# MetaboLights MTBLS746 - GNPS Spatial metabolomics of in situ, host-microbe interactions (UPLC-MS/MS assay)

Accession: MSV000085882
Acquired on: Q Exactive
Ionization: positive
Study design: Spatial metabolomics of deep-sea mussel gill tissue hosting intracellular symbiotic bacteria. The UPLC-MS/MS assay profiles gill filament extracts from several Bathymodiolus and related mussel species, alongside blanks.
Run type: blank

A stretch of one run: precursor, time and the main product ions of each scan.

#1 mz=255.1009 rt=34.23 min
<peaks>
    {255.1005, 14%}
    {207.0795, 4%}
    {195.1381, 6%}
    {157.1334, 9%}
    {147.1127, 11%}
    {116.9951, 6%}
    {100.9888, 3%}
    {98.9846, 100%}
    {82.9454, 6%}
    {80.9484, 45%}
</peaks>

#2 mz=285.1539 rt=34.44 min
<peaks>
    {243.1065, 20%}
    {241.0910, 45%}
    {201.0602, 17%}
    {199.0446, 26%}
    {160.9764, 16%}
    {159.0131, 67%}
    {156.9975, 11%}
    {124.9998, 4%}
    {116.9664, 100%}
    {63.0003, 13%}
</peaks>

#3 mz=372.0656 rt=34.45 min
<peaks>
    {356.0703, 16%}
    {286.0096, 69%}
    {285.0092, 26%}
    {174.9923, 17%}
    {98.9846, 26%}
    {92.0613, 6%}
    {92.0574, 13%}
    {91.0578, 100%}
    {73.0474, 34%}
    {66.9924, 31%}
</peaks>

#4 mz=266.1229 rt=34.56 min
<peaks>
    {266.1230, 13%}
    {243.1068, 23%}
    {241.0912, 100%}
    {199.0444, 72%}
    {197.0287, 28%}
    {185.0283, 9%}
    {156.9972, 49%}
    {152.9682, 5%}
    {72.9272, 5%}
    {67.0544, 63%}
</peaks>

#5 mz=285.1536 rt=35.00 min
<peaks>
    {243.1067, 24%}
    {241.0912, 47%}
    {201.0601, 19%}
    {199.0443, 29%}
    {159.0131, 77%}
    {156.9974, 12%}
    {116.9664, 100%}
    {98.9845, 6%}
    {67.0172, 11%}
    {67.0153, 3%}
</peaks>

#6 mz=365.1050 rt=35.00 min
<peaks>
    {365.1051, 100%}
    {96.8936, 7%}
    {60.9784, 3%}
</peaks>

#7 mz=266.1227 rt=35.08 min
<peaks>
    {266.1230, 7%}
    {243.1068, 19%}
    {241.0911, 100%}
    {199.0443, 74%}
    {197.0286, 17%}
    {185.0286, 17%}
    {159.0130, 4%}
    {156.9974, 38%}
    {142.9817, 3%}
    {67.0532, 13%}
</peaks>

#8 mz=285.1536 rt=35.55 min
<peaks>
    {243.1069, 23%}
    {241.0911, 46%}
    {201.0599, 18%}
    {199.0443, 28%}
    {197.0288, 6%}
    {159.0131, 72%}
    {156.9975, 15%}
    {116.9664, 100%}
    {67.9110, 8%}
    {63.0005, 5%}
</peaks>

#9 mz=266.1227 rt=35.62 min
<peaks>
    {243.1066, 23%}
    {241.0910, 100%}
    {199.0444, 90%}
    {197.0285, 24%}
    {187.0449, 3%}
    {185.0284, 17%}
    {159.0132, 3%}
    {156.9974, 40%}
    {142.9817, 11%}
    {67.0529, 18%}
</peaks>

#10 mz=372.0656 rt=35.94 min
<peaks>
    {356.0703, 15%}
    {300.0616, 10%}
    {286.0094, 68%}
    {285.0096, 29%}
    {174.9923, 14%}
    {98.9846, 15%}
    {92.0612, 12%}
    {92.0574, 26%}
    {91.0579, 100%}
    {73.0475, 34%}
</peaks>
